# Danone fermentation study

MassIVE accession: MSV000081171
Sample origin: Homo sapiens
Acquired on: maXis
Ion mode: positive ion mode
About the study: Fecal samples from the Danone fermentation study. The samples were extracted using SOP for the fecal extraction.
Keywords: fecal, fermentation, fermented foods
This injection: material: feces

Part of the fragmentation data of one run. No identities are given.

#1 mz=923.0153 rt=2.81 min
175.9874:5,
229.9212:5,
247.9325:16,
248.9168:6,
250.9101:7,
319.9332:9,
321.9293:14,
339.9396:4,
341.9349:6,
431.9475:5,
433.9486:6,
451.9553:4,
453.9489:12,
454.9310:4,
545.9563:7,
565.9628:23,
657.9686:6,
677.9749:43,
678.9768:7,
789.9896:61,
790.9915:9,
923.0126:100

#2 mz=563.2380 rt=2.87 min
139.0365:16,
209.0508:12,
227.0548:28,
228.0635:13,
245.0712:49,
247.0990:33,
263.0838:39,
269.1645:14,
285.1303:50,
292.1191:13,
293.1351:16,
301.0944:78,
301.1767:11,
319.1079:100,
320.1143:13,
325.1657:11,
334.1444:15,
337.1002:25,
464.7483:12,
561.2007:16,
561.2380:14,
563.2372:78

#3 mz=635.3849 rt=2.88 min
87.0436:17,
89.0585:38,
133.0859:63,
149.0606:9,
175.0955:10,
177.1135:42,
221.1346:10,
265.1643:21,
291.1208:25,
292.1267:8,
295.1986:8,
309.1936:7,
321.1310:16,
323.1523:13,
337.1031:13,
353.2226:8,
365.1367:8,
441.2789:8,
632.2354:10,
633.1970:8,
633.2474:14,
635.3912:100

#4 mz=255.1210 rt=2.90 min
85.0625:12,
95.0822:7,
123.1034:12,
139.0749:7,
153.0625:9,
154.0586:11,
167.1171:10,
172.0392:7,
183.0815:7,
189.0567:7,
199.0621:7,
209.1661:7,
211.1408:8,
213.0925:8,
221.0751:9,
227.0735:13,
235.1870:7,
237.1560:8,
237.1934:10,
243.0711:10,
244.1113:9,
255.1205:100

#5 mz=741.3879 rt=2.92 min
89.0583:4,
109.1029:2,
133.0502:2,
151.0404:2,
220.0971:2,
303.0653:2,
337.1033:5,
339.2469:2,
341.1528:2,
348.1262:3,
383.2459:2,
425.2263:4,
427.1673:2,
437.7350:2,
488.8172:2,
533.1765:2,
644.1688:2,
704.3522:2,
737.4521:3,
738.4371:6,
739.4572:2,
741.3873:100

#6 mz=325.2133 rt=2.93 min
138.9911:4,
145.1017:4,
181.0488:4,
193.1326:5,
205.1582:5,
209.0192:4,
211.1389:7,
222.0652:4,
238.1585:5,
239.0729:5,
248.0641:4,
257.0735:4,
261.0406:9,
272.1576:4,
280.1675:5,
289.1887:4,
296.1082:4,
305.1979:7,
307.1654:6,
307.2073:14,
323.1639:20,
325.2122:100

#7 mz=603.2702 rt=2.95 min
209.0488:5,
227.0600:20,
245.0702:36,
246.0744:4,
263.0811:39,
264.0852:4,
415.1641:100,
416.1676:21,
417.1673:4,
433.1731:4

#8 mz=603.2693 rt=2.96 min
209.0490:6,
227.0595:19,
245.0702:36,
246.0730:4,
263.0809:39,
264.0848:4,
415.1642:100,
416.1676:21,
417.1691:3,
433.1740:5

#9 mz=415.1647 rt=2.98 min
111.0769:4,
125.0944:4,
145.0449:4,
167.0671:5,
207.0560:4,
210.0530:4,
211.0938:4,
215.0520:4,
217.0899:4,
222.0938:5,
227.0599:41,
233.0808:4,
245.0699:54,
246.0693:4,
263.0800:81,
264.0876:4,
281.0909:5,
377.2067:4,
413.1769:4,
413.2131:9,
413.2769:6,
415.1667:100

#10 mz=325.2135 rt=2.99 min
135.0502:4,
165.1373:6,
193.1339:26,
204.0514:4,
223.0967:4,
243.1525:4,
245.0711:5,
261.0406:9,
263.1658:3,
279.1989:5,
291.2102:4,
307.1698:5,
307.2009:25,
307.2433:4,
308.1423:4,
308.2023:12,
309.1963:5,
323.0988:4,
323.1432:9,
323.1860:14,
323.2403:5,
325.2113:100

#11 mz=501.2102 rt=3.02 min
89.0593:9,
107.0504:3,
133.0873:7,
177.0073:2,
177.1106:3,
179.0385:2,
185.0445:2,
189.0252:2,
195.1221:3,
200.0984:2,
268.0946:6,
269.1058:2,
331.1740:3,
417.6732:2,
498.2049:14,
498.2603:2,
498.6598:2,
498.7042:10,
498.7631:2,
499.1602:2,
499.2024:6,
501.2117:100

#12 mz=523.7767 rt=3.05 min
89.0607:27,
133.0834:13,
173.0849:8,
177.1082:8,
251.0856:9,
283.1489:27,
305.1629:12,
337.1049:13,
349.1787:17,
393.2142:11,
399.1859:9,
498.4997:11,
503.2180:8,
507.5032:16,
512.2827:13,
512.7869:13,
513.2877:11,
520.7695:25,
521.2829:9,
522.1719:9,
522.2579:15,
523.7758:100

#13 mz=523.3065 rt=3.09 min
81.0327:8,
87.0387:15,
89.0589:100,
131.0678:11,
133.0869:60,
137.0618:9,
151.0972:14,
155.0732:12,
177.1105:26,
239.1468:10,
243.1193:16,
287.1483:11,
327.2012:17,
337.1040:9,
415.1618:9,
423.1397:10,
498.5009:12,
501.7973:12,
507.4965:25,
512.2755:10,
520.2740:15,
520.7762:15

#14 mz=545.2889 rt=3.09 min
89.0579:8,
133.0865:20,
165.0892:8,
177.0988:6,
217.1010:4,
239.1457:5,
243.1211:5,
283.1747:4,
305.1616:7,
337.1042:18,
349.1847:5,
437.2346:9,
498.4949:12,
507.5037:9,
520.2632:4,
534.2973:24,
534.8012:36,
535.2982:7,
542.2815:33,
542.7755:21,
543.2756:12,
545.2875:100

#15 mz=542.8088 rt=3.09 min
89.0583:80,
133.0856:73,
166.0947:20,
173.0791:21,
177.1113:27,
181.0491:44,
217.1053:24,
243.1217:38,
261.1326:17,
305.1562:22,
393.2102:23,
437.2321:16,
459.2209:18,
481.2707:20,
498.4935:53,
507.4995:32,
508.0027:21,
523.3096:23,
524.3052:17,
534.2966:100,
534.7969:58,
535.3011:18

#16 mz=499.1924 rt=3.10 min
107.0472:11,
133.0845:24,
135.0161:12,
135.1202:11,
149.0585:11,
151.0410:12,
162.0966:10,
191.1086:9,
199.1512:9,
216.1027:10,
287.1421:12,
289.1018:11,
294.0845:9,
330.0725:10,
343.0847:9,
375.1492:9,
423.1362:12,
496.1959:11,
496.2541:12,
497.1758:20,
497.2949:12,
499.1904:100

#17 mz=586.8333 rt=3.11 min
89.0579:26,
133.0867:34,
217.1027:17,
283.1622:9,
305.1526:27,
375.1978:10,
393.2077:29,
437.2377:14,
455.1609:14,
460.1393:11,
460.2667:9,
481.2625:11,
526.8311:10,
567.3342:13,
567.8340:14,
576.3492:12,
576.8525:17,
578.3215:100,
578.8251:55,
579.3189:18,
579.8325:11,
583.2732:14

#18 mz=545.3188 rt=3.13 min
89.0585:30,
113.0601:3,
133.0866:19,
177.1138:8,
181.0494:67,
182.0531:5,
185.0794:15,
195.1210:6,
199.0579:4,
199.0958:3,
233.0788:15,
239.1475:9,
243.1238:4,
287.1466:6,
325.0936:5,
337.1058:100,
338.1081:14,
343.1034:10,
344.1110:5,
440.1231:7,
542.2809:4,
543.2915:5

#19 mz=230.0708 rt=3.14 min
77.0380:4,
95.0488:2,
105.0331:62,
106.0354:6,
119.0033:2,
149.0609:28,
150.0633:21,
160.9911:5,
163.0272:4,
179.0025:13,
180.0051:2,
181.0392:3,
197.0117:12,
198.0158:1,
207.0550:10,
212.1031:5,
215.0227:19,
216.0251:2,
225.0653:8,
230.0710:100

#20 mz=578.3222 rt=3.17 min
89.0589:65,
133.0857:42,
155.0722:12,
177.1146:29,
195.1156:7,
243.1259:10,
287.1472:10,
305.1571:8,
331.1731:8,
337.1080:13,
349.1881:11,
365.1389:100,
365.1923:10,
366.1406:29,
393.2204:9,
437.2322:9,
470.2523:8,
567.3260:31,
567.8353:12,
568.3372:23,
575.2151:8,
578.3268:40

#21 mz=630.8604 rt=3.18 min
89.0591:50,
133.0854:52,
177.1138:29,
181.0511:22,
233.0779:16,
251.0837:35,
261.1319:36,
305.1566:17,
305.1821:18,
331.1564:22,
375.1996:17,
393.2101:49,
437.2336:19,
477.2348:21,
525.2924:19,
611.3552:23,
619.8688:58,
622.3538:100,
622.8491:39,
623.3158:22,
623.3546:30,
623.8733:19

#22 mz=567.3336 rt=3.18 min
89.0586:79,
133.0855:100,
155.0690:20,
177.1118:37,
181.0832:14,
195.1241:28,
239.1488:15,
245.1384:12,
283.1736:12,
287.1458:39,
329.0909:13,
341.1609:12,
365.1346:24,
393.2130:21,
415.2545:20,
471.2647:13,
556.2955:15,
556.8175:18,
564.2857:27,
564.7847:23,
565.1855:12,
565.2307:14

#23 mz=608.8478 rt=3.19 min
89.0591:80,
133.0855:90,
177.1130:23,
199.1003:13,
239.1473:12,
243.1199:12,
261.1311:19,
283.1704:13,
305.1558:21,
349.1839:18,
365.1345:15,
393.2118:28,
437.2398:12,
589.3459:16,
589.8445:13,
597.8577:19,
598.3571:31,
598.8575:12,
600.3348:100,
600.8400:43,
601.3323:24,
601.8474:11

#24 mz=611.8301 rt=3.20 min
89.0596:20,
111.0451:4,
133.0853:25,
177.1118:6,
217.1073:7,
251.0855:6,
305.1566:4,
349.1861:9,
350.1831:5,
393.2117:8,
437.2384:7,
481.2652:9,
600.3336:46,
600.8383:29,
601.3399:12,
601.8323:5,
608.3137:50,
608.8289:49,
609.3239:22,
609.8203:6,
609.8506:5,
611.8287:100

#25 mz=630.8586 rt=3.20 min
89.0591:41,
133.0855:77,
137.0563:22,
177.1153:30,
181.0515:38,
199.0647:20,
243.1228:19,
265.1607:19,
305.1611:35,
343.1721:24,
349.1847:37,
393.2176:30,
419.2284:21,
421.1689:20,
481.2620:24,
608.3183:33,
611.3663:20,
611.8601:39,
619.8743:32,
622.3456:100,
622.8400:42,
623.3591:18

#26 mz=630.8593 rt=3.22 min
89.0595:26,
133.0853:38,
177.1111:17,
239.1432:6,
261.1330:7,
277.0974:7,
283.1739:5,
331.1687:6,
349.1827:7,
393.2093:9,
437.2361:8,
481.2643:7,
578.8266:6,
611.3613:13,
611.8594:12,
619.8700:17,
620.3729:15,
620.8707:7,
622.3485:100,
622.8492:46,
623.3514:18,
623.8516:7

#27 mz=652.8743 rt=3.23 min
89.0604:8,
133.0851:19,
137.0580:4,
155.0703:4,
177.1128:11,
221.1390:4,
283.1738:5,
323.1703:4,
337.1035:100,
338.1118:16,
349.1957:5,
375.2002:6,
393.2169:4,
481.2607:4,
630.3326:4,
641.8841:8,
642.3870:8,
644.3560:15,
644.8675:15,
645.3542:5,
645.8747:4,
652.8694:13

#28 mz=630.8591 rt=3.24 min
87.0424:13,
89.0589:44,
133.0857:41,
177.1117:22,
243.1226:8,
287.1499:8,
305.1575:12,
331.1709:10,
349.1828:11,
393.2076:12,
437.2400:11,
611.3578:24,
611.8651:14,
612.3602:8,
619.8751:18,
620.3755:12,
620.8698:10,
622.3493:100,
622.8508:65,
623.3513:32,
623.8550:11,
628.3893:8

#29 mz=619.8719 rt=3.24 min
89.0584:96,
95.0461:25,
133.0866:100,
177.1130:53,
239.1500:25,
261.1279:53,
283.1732:32,
294.1706:23,
305.1441:40,
331.1669:26,
337.1043:39,
337.6996:28,
349.1809:31,
371.2023:37,
393.2114:43,
437.2353:27,
479.2291:25,
481.2697:30,
569.8138:26,
611.3615:54,
611.8513:38,
619.8734:50

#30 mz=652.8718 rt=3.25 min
87.0445:5,
89.0595:32,
133.0859:45,
155.0716:4,
177.1132:15,
239.1480:5,
243.1274:5,
305.1563:8,
337.1053:100,
338.1084:19,
349.1819:5,
437.2343:5,
481.2572:6,
633.3707:9,
633.8717:9,
634.3713:6,
641.8857:11,
642.3804:14,
644.3633:72,
644.8636:35,
645.3568:12,
651.3397:5

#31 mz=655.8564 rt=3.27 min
87.0455:6,
89.0588:22,
133.0859:40,
177.1141:12,
233.0695:6,
261.1323:9,
337.1075:8,
338.1091:12,
393.2147:8,
437.2396:9,
481.2623:12,
569.3130:5,
600.3486:4,
644.3593:43,
644.8647:27,
645.3608:18,
645.8580:5,
652.3489:23,
652.8627:31,
653.3488:25,
653.8724:6,
655.8557:100

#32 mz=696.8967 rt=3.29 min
89.0599:24,
133.0842:96,
177.1134:18,
207.0593:13,
217.1088:11,
239.1493:13,
287.1570:11,
351.1808:27,
351.2247:16,
379.1794:13,
381.1903:14,
393.2132:25,
437.2352:12,
498.8927:11,
525.2851:13,
685.9122:23,
688.3954:43,
688.8877:34,
689.3925:12,
694.3996:14,
694.9324:26,
696.8876:100

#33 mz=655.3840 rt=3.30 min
89.0593:59,
133.0858:100,
177.1136:27,
178.1164:12,
195.1248:15,
221.1375:15,
239.1453:16,
243.1247:15,
283.1733:19,
287.1467:15,
327.2020:20,
337.1037:29,
338.1062:14,
371.2296:10,
633.8748:11,
644.3591:21,
644.8644:22,
645.3647:10,
652.3513:26,
652.8472:27,
653.3339:14,
653.3693:13

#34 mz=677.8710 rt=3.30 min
89.0601:26,
133.0874:25,
177.1144:14,
261.1295:6,
337.1012:11,
349.1809:9,
365.1351:18,
393.2103:10,
437.2358:10,
481.2653:9,
525.2850:10,
569.3168:5,
666.3766:30,
666.8760:35,
667.3871:9,
667.8771:6,
674.3547:24,
674.8613:32,
675.3563:25,
675.3881:18,
675.8895:8,
677.8671:100

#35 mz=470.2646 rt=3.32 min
89.0631:4,
126.0946:6,
133.0842:6,
166.0871:8,
184.1001:4,
194.0821:4,
212.1364:4,
213.1356:4,
234.8594:4,
239.1405:4,
271.1470:4,
272.0869:3,
285.1550:6,
303.1814:4,
330.1607:5,
344.1760:5,
345.1483:5,
345.1809:36,
346.1885:12,
467.2509:6,
468.3001:5,
470.2672:100

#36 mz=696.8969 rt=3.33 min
87.0413:16,
89.0582:51,
131.0709:12,
133.0871:64,
177.1107:12,
233.0697:12,
277.0959:16,
305.1581:15,
321.1836:12,
437.2347:20,
525.2867:16,
677.3992:23,
685.9147:44,
686.4093:18,
686.9091:14,
688.3905:78,
688.8871:62,
689.3914:25,
689.8922:21,
694.4250:27,
694.9158:14,
696.8882:100

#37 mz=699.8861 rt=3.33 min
89.0596:14,
133.0876:18,
134.0915:4,
177.1100:7,
181.0515:4,
277.0968:4,
283.1802:6,
371.2282:4,
381.1939:5,
389.1897:5,
393.2139:6,
437.2435:3,
438.2531:4,
481.2592:11,
688.3872:37,
688.8907:27,
689.3835:14,
696.3685:23,
696.8844:36,
697.3949:23,
697.9027:11,
699.8787:100

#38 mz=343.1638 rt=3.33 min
83.0848:4,
86.0981:5,
99.0793:4,
105.0351:19,
112.0761:4,
123.0797:3,
125.0643:3,
125.0942:5,
126.0896:10,
143.1007:4,
146.8745:3,
163.0748:100,
164.0789:6,
180.1078:3,
209.1153:4,
225.1157:4,
263.1159:4,
280.1660:4,
307.2003:6,
309.1681:4,
325.0984:3,
343.1616:63

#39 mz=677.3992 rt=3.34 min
87.0457:14,
89.0594:38,
90.0645:15,
133.0851:63,
177.1154:26,
181.0494:58,
327.1978:12,
331.1747:13,
335.1814:12,
337.1096:75,
338.1066:12,
365.1350:100,
366.1393:18,
415.2533:16,
419.2230:13,
463.2631:12,
466.2309:12,
666.3734:24,
666.8763:13,
674.3510:16,
674.8609:14,
675.3713:27

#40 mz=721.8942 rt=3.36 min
89.0612:21,
90.0614:8,
133.0862:22,
177.1136:10,
181.0488:13,
305.1559:9,
331.1746:6,
343.1002:6,
481.2629:8,
507.2675:5,
709.4178:5,
710.3304:6,
710.3998:45,
710.9036:39,
711.4047:22,
711.9059:15,
718.3762:37,
718.9045:48,
719.4127:34,
719.8887:10,
719.9266:20,
721.8954:100

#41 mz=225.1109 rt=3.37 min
83.0860:6,
93.0691:7,
99.0080:5,
119.0850:4,
125.0955:4,
126.9674:3,
127.0388:4,
133.1010:3,
149.0956:4,
153.0903:6,
162.0999:3,
165.1248:3,
166.1213:3,
173.1298:4,
179.0886:4,
179.1064:3,
185.0095:4,
191.1476:4,
207.1384:5,
209.1552:6,
216.1005:5,
225.1100:100

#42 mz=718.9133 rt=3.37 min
87.0418:24,
89.0588:71,
133.0877:62,
177.1143:26,
181.0517:28,
199.0902:11,
239.1469:12,
287.1528:12,
365.1398:13,
375.1971:20,
459.2761:14,
481.2640:16,
525.2891:14,
569.3068:12,
707.9285:25,
708.4217:29,
710.4050:56,
710.9027:28,
711.4129:15,
711.8995:13,
716.4270:12,
718.9044:100

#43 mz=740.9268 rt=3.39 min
89.0590:100,
133.0849:96,
137.0587:18,
144.0780:18,
175.0989:17,
337.1037:34,
371.2214:18,
425.2211:46,
438.2415:25,
481.2637:41,
525.2845:18,
613.3477:18,
729.9409:82,
730.4311:57,
730.9359:36,
732.4135:93,
732.9111:80,
733.3237:21,
733.4211:55,
733.9135:17,
738.4423:26,
738.9632:23

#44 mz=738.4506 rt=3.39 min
81.0330:17,
87.0426:13,
89.0586:42,
133.0883:37,
159.0896:12,
305.1501:13,
337.1002:12,
349.1812:20,
393.2149:23,
423.2060:15,
425.2143:50,
437.2321:24,
481.2574:21,
565.2802:13,
613.3389:15,
691.2870:14,
729.9363:61,
730.4301:13,
732.4186:100,
732.9196:39,
733.4001:18,
738.4592:26

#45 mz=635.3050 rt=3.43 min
249.1381:8,
321.1695:11,
337.1032:9,
343.1285:50,
346.1500:7,
363.1679:7,
392.1969:7,
415.2654:9,
425.2122:12,
436.1300:9,
467.1818:8,
478.2523:7,
510.2294:97,
511.1317:9,
511.2339:31,
512.2278:7,
516.1969:7,
556.7972:8,
625.3530:8,
633.2938:10,
633.3303:13,
635.3110:100

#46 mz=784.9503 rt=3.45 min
89.0583:56,
133.0860:100,
177.1141:54,
187.0862:32,
195.7827:26,
315.9732:23,
349.1877:24,
357.1384:43,
363.1764:32,
403.1185:26,
518.2816:24,
525.2809:26,
765.4464:26,
773.9577:31,
774.4742:44,
776.4363:62,
776.9325:68,
778.4464:28,
782.4484:36,
782.9647:32,
783.2544:31,
784.9532:76

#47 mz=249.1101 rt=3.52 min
84.0812:2,
98.1006:3,
118.0633:2,
133.0821:2,
135.0368:3,
147.1178:2,
154.1157:2,
166.1590:2,
171.0681:2,
173.1289:2,
175.1354:2,
177.0910:2,
187.9937:3,
189.0512:3,
205.0294:3,
205.1607:2,
215.0215:3,
225.0157:4,
231.1480:2,
232.1711:2,
233.0151:2,
249.1101:100

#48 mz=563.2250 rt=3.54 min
89.0590:4,
133.0882:5,
165.1317:2,
194.1282:4,
249.0741:3,
249.1106:22,
254.1051:4,
265.0714:3,
303.0728:3,
331.1623:3,
335.1862:8,
337.1054:100,
338.1108:15,
349.1716:3,
355.1412:3,
422.1832:3,
429.8488:3,
447.1458:3,
526.2699:3,
561.0104:3,
561.3045:7,
561.3447:4

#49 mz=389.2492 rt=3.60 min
95.0837:11,
101.0571:9,
109.1000:5,
149.0960:9,
176.0753:7,
215.1104:7,
217.0827:26,
235.0980:6,
238.1131:5,
241.0939:5,
247.1749:5,
282.0782:5,
292.1572:6,
296.1437:6,
318.2154:6,
333.1655:9,
370.2265:5,
373.2117:9,
387.1978:15,
387.2330:6,
387.2905:7,
389.2513:100

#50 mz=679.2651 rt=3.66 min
215.0863:5,
281.1803:6,
291.1356:5,
305.1448:5,
307.1505:5,
337.1057:71,
337.2073:5,
338.1052:9,
359.1331:5,
365.1374:100,
366.1417:27,
395.1133:5,
427.2146:7,
459.7004:6,
484.2535:6,
488.2028:6,
526.1989:5,
534.2038:5,
573.8275:6,
654.7609:6,
676.3241:6,
677.3292:7

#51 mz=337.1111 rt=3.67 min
85.0637:5,
105.0333:5,
113.0619:5,
119.9404:5,
123.0439:6,
130.0831:5,
151.1216:6,
167.0970:5,
189.0566:5,
195.0712:6,
219.1452:5,
226.0763:5,
233.1189:7,
281.0459:5,
294.1039:5,
302.1572:7,
308.1249:5,
317.1408:5,
319.1935:6,
334.2998:5,
335.1815:100,
335.2728:5

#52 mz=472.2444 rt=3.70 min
138.0408:12,
163.1165:13,
180.1084:20,
214.1091:14,
227.1201:17,
253.1512:17,
268.0411:12,
269.1314:12,
275.1373:15,
277.1473:11,
287.1422:47,
311.1478:12,
330.1288:13,
341.2120:13,
345.1487:31,
347.1245:14,
348.1673:19,
382.6858:18,
412.2198:20,
465.2578:11,
469.2339:14,
472.2393:100

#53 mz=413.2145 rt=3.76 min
111.0546:10,
116.0625:10,
150.0669:9,
152.1084:8,
155.1090:9,
167.1099:9,
170.1225:10,
172.9671:9,
183.1005:11,
193.0488:9,
211.0939:16,
337.1710:10,
369.1647:10,
369.3021:9,
376.2207:12,
383.7116:10,
396.2831:9,
397.2286:13,
411.1672:19,
411.2207:22,
411.2835:12,
413.2153:100

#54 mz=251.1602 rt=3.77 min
84.0805:8,
93.0683:7,
105.0367:11,
116.0702:9,
121.0631:7,
132.0611:10,
133.0904:11,
179.0997:7,
183.9200:7,
196.1236:8,
197.0555:9,
201.0456:7,
206.0974:9,
209.9529:10,
217.0324:8,
232.1358:9,
233.2591:10,
234.1628:11,
234.1952:7,
246.9217:7,
247.0497:10,
251.1624:100

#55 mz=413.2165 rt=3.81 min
105.0314:10,
111.0773:8,
133.0852:9,
135.0872:9,
142.9904:9,
143.0559:11,
143.1094:8,
151.0788:10,
153.0930:11,
171.1046:10,
181.0697:11,
197.0752:9,
202.0746:8,
223.1402:9,
247.0853:9,
257.1501:9,
303.1561:11,
361.1939:9,
379.1827:14,
395.2433:14,
411.1981:45,
413.2184:100

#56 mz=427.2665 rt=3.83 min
125.1002:4,
153.0676:3,
169.0881:3,
207.1040:3,
238.1617:3,
241.1445:3,
245.1073:3,
258.1140:3,
263.1332:3,
326.2139:3,
333.6580:3,
357.2579:3,
366.1797:3,
389.2343:4,
411.2002:3,
418.2577:3,
419.2840:3,
421.0231:3,
425.1635:4,
425.2179:15,
425.2881:3,
427.2673:100

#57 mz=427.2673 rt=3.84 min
109.0961:3,
131.0800:3,
175.1098:3,
183.1088:2,
197.0145:3,
198.1066:2,
199.0108:2,
207.1221:2,
298.2224:2,
325.1604:2,
333.2000:3,
353.2433:2,
361.2610:2,
365.1968:3,
393.2162:2,
407.2123:3,
409.2311:2,
410.1969:3,
411.2620:4,
425.1397:2,
425.2203:13,
427.2651:100

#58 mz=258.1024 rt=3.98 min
105.0305:19,
116.9984:12,
117.0893:18,
118.0960:14,
149.0130:10,
163.0767:38,
164.0794:34,
165.0811:9,
166.0523:7,
179.0055:17,
191.0591:11,
197.0132:17,
203.2409:7,
206.0850:17,
209.0745:11,
215.0241:46,
237.0409:9,
239.1193:9,
240.0027:7,
242.1463:7,
250.0828:8,
258.1019:100

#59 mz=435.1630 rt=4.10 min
111.0792:2,
136.0792:3,
150.0560:2,
159.0798:2,
175.0800:2,
184.0741:2,
219.1352:3,
233.1563:2,
235.1324:5,
243.0838:2,
245.1379:3,
267.1593:3,
293.1497:3,
337.1064:2,
366.1629:2,
377.1609:3,
391.2007:3,
406.8648:2,
432.3333:3,
433.2459:7,
433.3006:4,
435.1632:100

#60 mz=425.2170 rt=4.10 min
109.1007:6,
123.0448:8,
135.1154:8,
160.0998:6,
194.1118:6,
211.1329:6,
215.0617:6,
225.1652:6,
230.1479:6,
235.0565:6,
327.1065:6,
329.1535:6,
355.2357:7,
365.2028:7,
372.9252:6,
387.1711:6,
389.1206:7,
407.2964:7,
414.6661:7,
423.2657:11,
423.3539:6,
425.2159:100

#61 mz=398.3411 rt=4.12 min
85.0244:3,
87.1019:5,
123.0808:5,
123.1124:4,
126.0908:4,
163.1284:4,
166.0889:5,
181.0994:4,
195.1454:4,
225.0199:4,
231.1740:5,
232.0761:5,
236.0802:5,
257.1434:4,
270.0976:3,
361.2284:6,
363.2950:4,
379.2139:8,
379.2567:5,
381.3248:11,
396.2924:10,
398.3411:100

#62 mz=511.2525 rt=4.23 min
95.0839:6,
141.1273:4,
149.1351:6,
153.0532:4,
211.1143:6,
233.0858:5,
267.1231:5,
279.0796:4,
285.1215:5,
323.1551:8,
338.1876:6,
371.2015:4,
372.1610:5,
391.0833:4,
395.2777:4,
440.1205:5,
440.2494:6,
494.3245:5,
509.2271:6,
509.3058:14,
509.3577:4,
511.2529:100

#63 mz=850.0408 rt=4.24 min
155.0042:4,
276.9887:4,
299.9282:4,
311.0742:4,
327.1436:5,
329.9836:4,
543.9526:7,
562.0018:4,
563.9630:7,
595.3531:5,
631.3653:4,
650.2840:4,
675.9836:15,
693.9847:7,
751.7452:4,
798.5705:5,
807.9132:4,
807.9993:100,
808.4218:4,
809.0039:15,
848.3857:4,
850.0525:26
